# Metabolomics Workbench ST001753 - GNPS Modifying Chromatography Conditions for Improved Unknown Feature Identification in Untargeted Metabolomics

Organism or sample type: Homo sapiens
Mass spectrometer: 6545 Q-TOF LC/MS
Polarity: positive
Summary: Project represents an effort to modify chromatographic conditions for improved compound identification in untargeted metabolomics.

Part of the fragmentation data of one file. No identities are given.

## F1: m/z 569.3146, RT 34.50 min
strong (>30%): 569.3120
medium (5-30%): 70.0640 128.1051 136.0754 155.1130 184.0234 187.1085 214.0801 239.1717 260.1540 268.1114 277.8671 279.1481 283.9159 317.0627 325.1779 326.2036 328.2143 354.1256 355.1201 375.1655 380.0705 383.0092 389.1034 393.1023 405.0490 434.0989 437.7770 447.0924 456.7468 466.0779 482.5126 506.1219 537.1077 538.5315 542.2463

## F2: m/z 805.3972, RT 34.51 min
strong (>30%): 805.3914
medium (5-30%): 216.0968 254.1120 287.1369 399.1955 475.1922 576.2378 626.3959 627.3984 739.8456 740.3475 796.3807 796.8792
weak (<5%): 60.0450 105.0630 344.1540 382.1726 444.1759 457.1790 503.2146 513.2125 558.2323 563.2275 674.2913 683.3000 683.8052 684.2933 688.8336 693.0075 697.8407 698.3535 725.3663 740.8379 784.7469 793.4048 796.3315

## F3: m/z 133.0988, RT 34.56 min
strong (>30%): 59.9309 68.9370 71.9295 77.0394 88.9314 91.0547 105.0704
medium (5-30%): 43.0355 46.9884 55.9335 56.9426 60.9856 72.9362 73.0040 76.9303 79.0546 83.9289 89.0575 91.9030 93.0707 100.9566 103.0549
weak (<5%): 45.0126 47.0152 60.0727 69.0108 83.9462 83.9684 89.0741 91.1083 100.9991 105.0337 105.1117

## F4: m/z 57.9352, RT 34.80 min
strong (>30%): 42.0342 57.9353
medium (5-30%): 56.0491
weak (<5%): 41.0378 43.0422 56.0795

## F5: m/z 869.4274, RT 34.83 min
strong (>30%): 860.2332 869.4220
medium (5-30%): 184.0704 233.1212 355.2291 380.1465 387.1913 404.1591 415.1874 472.2675 544.2491 603.2390 626.4058 627.4061 682.2366 701.7986 705.2899 715.4006 726.6307 742.0170 756.2566 766.8925 776.2926 789.7172 790.8901 804.3831 804.8759 816.9637 832.5882 835.3259 836.9949 852.9057 860.3870 864.1220 867.3024
weak (<5%): 286.1696

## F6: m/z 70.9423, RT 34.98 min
strong (>30%): 53.9404
medium (5-30%): 40.9693 43.0192 53.0387 70.9410
weak (<5%): 53.9734

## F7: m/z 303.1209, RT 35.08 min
strong (>30%): 70.0645 85.0274 133.0634 188.1068 188.9980 219.0087 285.1140
medium (5-30%): 60.0816 79.0523 95.0073 97.0998 101.0582 116.0704 123.1161 129.9844 131.0634 132.9718 133.0989 136.0722 148.0638 158.9858 159.1150 161.1329 162.8759 162.9786 180.0993 189.0710 192.9951 201.1233 218.0061 228.8166 230.8316 231.1691 241.1303 249.1802 263.2307

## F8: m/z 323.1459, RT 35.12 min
strong (>30%): 81.0298 101.0600 115.0713 120.0796 124.0452 127.1071 131.0526 141.0614 142.0726 147.0995 148.0527 158.0613 163.0734 169.0852 175.1094 231.0004 243.1024 259.8678 266.2471
medium (5-30%): 114.9398 123.0405 123.0779 135.1132 153.0528 168.9580 191.0694 209.0758 217.1151 220.0175 233.9041 236.0458 245.0111 249.1026 255.0622 277.1015 290.9984

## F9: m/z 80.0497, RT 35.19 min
strong (>30%): 53.0395 80.0495
medium (5-30%): 53.2159 77.0386

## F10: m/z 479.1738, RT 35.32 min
strong (>30%): 257.0460 277.0493
medium (5-30%): 74.0963 157.1002 195.0452 215.0553 219.0116 233.0579 239.0344 259.0413 285.1427 372.1879 395.1302 425.0412 470.9487 479.1739
weak (<5%): 60.0818 86.0960 105.0549 116.0690 129.0900 159.1136 184.0400 226.0893 226.1512 315.0122 330.9987 354.1711 374.9421 388.9525 389.9176 420.9922 428.8209 434.0135 444.1686 461.1605

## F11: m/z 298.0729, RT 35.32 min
strong (>30%): 239.0347
medium (5-30%): 60.0451 67.0516 71.0825 85.0260 96.9725 123.9611 126.0610 126.9844 137.8830 154.9765 161.0929 164.9973 177.0323 177.0714 181.1027 182.0873 183.0066 195.0090 195.0425 211.0006 221.0251 222.0912 224.8734 235.7977 237.0195 238.0238 240.0347 240.9892 252.2259 253.1287 254.1479 257.0414 280.2276
weak (<5%): 86.0971 133.0106

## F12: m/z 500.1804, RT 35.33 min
strong (>30%): 277.0516 278.0533
medium (5-30%): 175.0188 176.0209 219.0064 220.0108 221.0065 233.0611 234.0619 245.1155 259.0417 260.0430 464.1587
weak (<5%): 44.0495 86.0974 173.1259 179.0456 192.0199 213.0284 216.0503 230.0736 231.0636 250.0396 261.0785 279.0554 285.9415 346.0834 357.6746 391.1603 392.1310 395.1315 398.1085 403.1516 465.2148 468.5376 480.1680

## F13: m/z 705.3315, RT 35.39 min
strong (>30%): 465.1877 483.2002
medium (5-30%): 160.1159 295.0690 383.2310 484.1974 521.1450 525.0871 539.8633 545.2969 591.2495 593.7964 594.1171 642.3438 645.5593
weak (<5%): 261.0833 324.1005 330.1148 437.1483 466.1974 484.0860 484.1577 522.1046 522.4066 618.8577 637.3114 670.2513 687.3819 701.4116

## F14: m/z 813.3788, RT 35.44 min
strong (>30%): 813.3747
medium (5-30%): 70.0661 212.0996 343.1379 428.2314 456.2237 457.2310
weak (<5%): 167.0793 274.7707 342.1430 343.7339 344.1465 345.1386 359.1788 412.1974 413.2036 429.2326 430.0994 457.1720 458.2236 468.2216 572.0921 585.1046 668.2933 730.9452 743.3820 748.3338 753.1647 764.3329 767.2532 777.1498 785.3953 799.6110 804.3561 805.3507 809.8182

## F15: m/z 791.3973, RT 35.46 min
strong (>30%): 112.0874 120.0823 355.1943 376.1770 530.2595 587.2795 613.2958 631.3102 684.3351 773.3780 791.4075
medium (5-30%): 86.0943 137.0569 144.0848 195.0794 241.1297 274.1475 356.1960 383.1960 384.1918 409.2013 475.0646 502.2667 522.2344 615.1545 628.1603 633.2259 685.3318 691.9561 702.3489 702.8775 703.2366 703.3547 749.1302 769.1765 775.3375

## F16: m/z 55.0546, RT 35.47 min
strong (>30%): 45.8491

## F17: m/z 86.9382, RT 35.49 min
strong (>30%): 59.0617 69.9334 70.9414
medium (5-30%): 40.9702 41.0399 42.9656 53.9393 55.9345 55.9567 56.0513 59.0128
weak (<5%): 43.0536 44.0566 55.9832 56.9423 58.9406

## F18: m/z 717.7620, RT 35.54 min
strong (>30%): 717.7593
medium (5-30%): 682.2413
weak (<5%): 72.0823 84.0451 120.0812 121.0839 169.0370 177.0843 259.0894 469.6651 472.2765 488.6641 491.1429 491.6562 497.1910 527.1727 527.6774 573.6422 607.2210 615.7328 629.7233 630.2194 658.2484 659.2317 662.7522 664.7191 673.2270 673.7401 674.2216 682.7405 683.2404 684.4539 685.7426 708.7524 709.2523 709.7404

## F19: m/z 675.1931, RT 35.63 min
strong (>30%): 291.0301 388.9966
medium (5-30%): 215.1774 251.1837 292.0331 308.0888 357.0473 390.0020 533.2219 577.2249 578.2294 657.0924
weak (<5%): 110.0688 141.0990 152.0726 161.0933 195.1478 241.1970 245.0234 269.1837 287.2074 290.0367 295.0257 301.1508 430.2127 438.0891 439.2390 474.1384 498.2389 505.2299 541.0486 587.8266 625.8077 632.1151 653.3951 669.3524

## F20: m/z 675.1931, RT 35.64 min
strong (>30%): 291.0294 388.9977
medium (5-30%): 292.0333 390.0016 577.2229 578.2236 617.0122
weak (<5%): 69.0341 70.0665 129.1038 173.1274 177.0508 232.0251 247.0411 251.1766 260.0979 260.2094 269.1917 287.2012 290.0386 310.1935 357.0495 389.1317 439.1436 455.2284 516.2681 518.1975 532.2225 557.1700 585.0520 601.2807 605.0920 615.2936 616.6739 665.6849 669.6208

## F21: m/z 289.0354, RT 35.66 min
strong (>30%): 171.0083 243.0287
medium (5-30%): 117.0712 197.0233 199.0399 244.0276 289.0334
weak (<5%): 43.0188 85.1009 87.0440 87.0623 101.0602 122.8790 131.0798 133.0272 154.8954 159.0100 163.1124 165.8728 169.0651 170.8634 172.1090 175.0079 187.8558 191.1065 200.0377 202.8923 204.0711 228.1980 245.0170 271.0220

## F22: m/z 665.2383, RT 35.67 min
strong (>30%): 142.9381 259.0930 429.1300
medium (5-30%): 86.0952 120.0790 260.0954 281.0765 430.0873 491.9852 586.9417 615.0613 629.2332 647.6508 665.2429
weak (<5%): 99.0459 164.9186 173.1249 187.0680 279.1047 280.9988 313.1112 379.0207 393.1433 401.9682 405.2132 419.2759 461.1498 549.1125 571.1983 581.2807 602.1468 614.8328 619.1367 620.5814 647.4152 655.3796

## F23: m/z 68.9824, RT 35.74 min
strong (>30%): 41.0385 42.0342 52.0182
medium (5-30%): 52.0326 65.9656
weak (<5%): 52.0456

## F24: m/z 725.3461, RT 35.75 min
strong (>30%): 707.3284 725.3404
medium (5-30%): 251.1476 252.1522 539.2675 567.2754 612.2563 697.3466 708.3353
weak (<5%): 86.0966 159.0885 160.0955 166.0602 216.0959 223.1594 224.1156 234.1185 344.1614 426.7564 429.1728 438.2231 475.1988 520.2449 524.2653 555.7349 559.2408 566.2704 583.1952 594.2452 627.2720 640.2419 654.3083 655.3037 679.3273 689.3259 716.7420

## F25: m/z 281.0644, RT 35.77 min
strong (>30%): 159.0541 179.0686 221.0790 263.0477
medium (5-30%): 120.0778 135.0805 161.0589 167.0688 176.0156 217.0424
weak (<5%): 53.0405 58.9949 69.0330 69.0708 81.0658 86.9900 104.1071 107.0071 109.1007 117.0699 119.0487 119.0842 123.0791 133.0665 146.9908 159.0941 163.0319 175.0755 177.0926 185.0681 191.9941 203.0693 219.0572 221.0255 235.0687 239.0727

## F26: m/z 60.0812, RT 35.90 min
strong (>30%): 44.0502 45.0580 60.0818
medium (5-30%): 42.0339 43.0179

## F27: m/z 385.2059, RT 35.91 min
strong (>30%): 385.2077
medium (5-30%): 43.0182 81.0696 83.0848 84.9591 95.0844 109.0607 123.0425 130.0648 134.0295 159.1136 162.0554 173.1302 177.1254 178.1121 181.0849 194.0611 201.1049 205.0721 213.1250 213.1633 230.9947 232.1067 245.2206 253.1379 267.2146 279.8174 282.0568 297.1669 303.0242 303.1464 306.8279 313.2181 326.1648 357.1794 367.0254

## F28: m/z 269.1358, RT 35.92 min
strong (>30%): 69.0693 77.0191 80.0479 84.0796 85.1005 95.0854 96.9718 98.9730 107.0864 109.0646 109.1023 109.1254 117.0710 119.0875 122.9884 130.0629 135.0782 137.0238 137.9738 138.9841 145.0975 146.9903 147.1136 149.0040 154.9776 167.8582 169.0987 173.0040 173.1323 179.0129 180.0337 211.0828 223.0424 251.0347 253.1288 269.1329

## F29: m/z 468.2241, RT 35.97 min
strong (>30%): 86.0964 292.1881
medium (5-30%): 70.0676 293.1913 403.8424
weak (<5%): 57.0327 84.0799 87.1014 115.9594 141.0218 168.0613 168.1328 175.0013 196.0163 211.0708 247.1692 274.1795 280.1110 316.1821 326.0374 334.1213 371.1853 373.9791 379.6839 382.0516 387.0775 393.1877 399.1896 402.3397 403.9443 408.1624 411.1737 425.6945 436.1502 450.2006 451.1684

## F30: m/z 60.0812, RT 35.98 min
strong (>30%): 44.0499
medium (5-30%): 43.0177 45.0577 60.0801
weak (<5%): 42.0324 44.0748 44.4032

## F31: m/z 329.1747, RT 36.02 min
strong (>30%): 329.1702
medium (5-30%): 43.0187 69.0711 71.0869 80.0229 81.0702 98.9820 99.9577 109.0997 117.0668 123.0118 123.0429 125.0577 142.0141 143.0838 145.0630 159.0145 166.8698 171.0769 173.0894 183.1024 213.0894 229.1021 237.1272 237.8683 241.1570 243.0095 247.0235 249.1295 255.7848 261.9916 265.1543 266.8855 269.1460 283.0635 288.0820

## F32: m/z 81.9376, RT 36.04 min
strong (>30%): 51.0221 53.0390 53.9385 56.9653 77.0403 78.0432
medium (5-30%): 40.9877 65.0391
weak (<5%): 77.0713

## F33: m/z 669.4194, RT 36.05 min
strong (>30%): 197.1267 227.1702 328.2247 383.1148 439.2559 443.2461 661.3799
medium (5-30%): 44.0496 86.0954 121.0636 130.0986 155.0768 155.9868 223.1043 228.9109 229.1509 275.2012 284.1620 312.1559 327.9309 328.3611 328.3964 341.0113 342.2028 374.1168 409.1133 414.9803 415.0075 440.2530 510.3304 527.2924 575.2858 623.9813 629.0389 639.8569 654.3204

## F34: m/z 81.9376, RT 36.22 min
strong (>30%): 55.0377 67.0414 79.0536
medium (5-30%): 51.0243 54.9455 65.0390

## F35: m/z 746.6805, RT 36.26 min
strong (>30%): 741.0048 746.6810
medium (5-30%): 86.0977 87.0997 101.0698 143.1171 175.1208 196.1374 197.1255 214.1535 242.1483 281.1584 299.1693 350.1427 384.2519 395.2260 412.2574 419.2390 596.7845 605.7915 609.5942 610.2573 653.3181 659.6951 666.3063 680.7889 682.2604 684.9554 730.0229 734.9890 738.9414 740.3555 740.6640 741.3395 741.6757 743.5588

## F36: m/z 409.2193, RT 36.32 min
strong (>30%): 55.0549 57.0691 82.0638 93.0311 97.0669 109.1017 120.0792 147.0755 170.9688 180.1339 183.0210 185.0941 189.1599 205.1595 209.1083 215.1347 219.0813 249.1107 276.1940 279.1145 286.0255 303.9831 327.0822 329.1723 335.7136 346.7972 362.9907 373.1648 377.0501 381.2394
medium (5-30%): 84.0872 221.1125 295.1528 368.3929 373.1234 391.2365

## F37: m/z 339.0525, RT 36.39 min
strong (>30%): 161.0038 188.9985 193.0296 207.0078 220.0506 235.9295 236.9805 259.0356 277.0504 279.0318 289.0895
medium (5-30%): 81.0678 85.0296 89.0601 93.0673 99.1142 137.1329 147.1148 176.0201 192.9916 195.1201 197.0733 202.0081 206.0285 207.0618 211.0477 219.0060 231.0421 233.0559 235.0007 235.0376 245.0065 251.1571 268.0555 273.0236 303.0244

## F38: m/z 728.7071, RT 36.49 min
strong (>30%): 70.0658 86.0966 214.1549 242.1482 299.1697 384.2573 412.2548 591.6302 592.2924 722.7016 723.0342 723.3666 728.7057
medium (5-30%): 84.0435 110.0727 224.1382 225.1242 263.1362 300.1761 310.1440 366.2503 368.2299 385.2531 395.2497 413.2606 439.2285 456.7112 527.7374 540.1272 568.3593 575.8342 591.9594 609.9309 655.3171 655.8310 716.6914

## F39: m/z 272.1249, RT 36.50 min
strong (>30%): 81.0313 164.8705 200.8305
medium (5-30%): 77.0401 86.9513 95.0847 111.0819 112.0733 115.0854 120.8838 123.0401 128.1188 156.8882 158.1140 161.1317 162.8727 165.8905 171.0728 184.8613 202.0526 210.0872 210.8696 213.0752 239.9935 240.8835 260.1590 272.1267
weak (<5%): 121.1010 143.8713 196.8564 210.1155 240.0486

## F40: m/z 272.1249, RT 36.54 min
strong (>30%): 108.0501 164.8707
medium (5-30%): 57.0686 60.0568 67.9375 70.0658 81.0690 84.0197 133.9792 136.8751 146.9917 147.0717 156.8853 162.0486 166.1566 168.8630 169.0825 184.8627 185.1214 185.9759 186.1015 187.1353 198.0889 213.0993 222.9848 227.0699 227.0995 254.8859
weak (<5%): 134.1031 163.8812 166.9761 184.8982 186.0081 186.1404 196.1008 254.1145
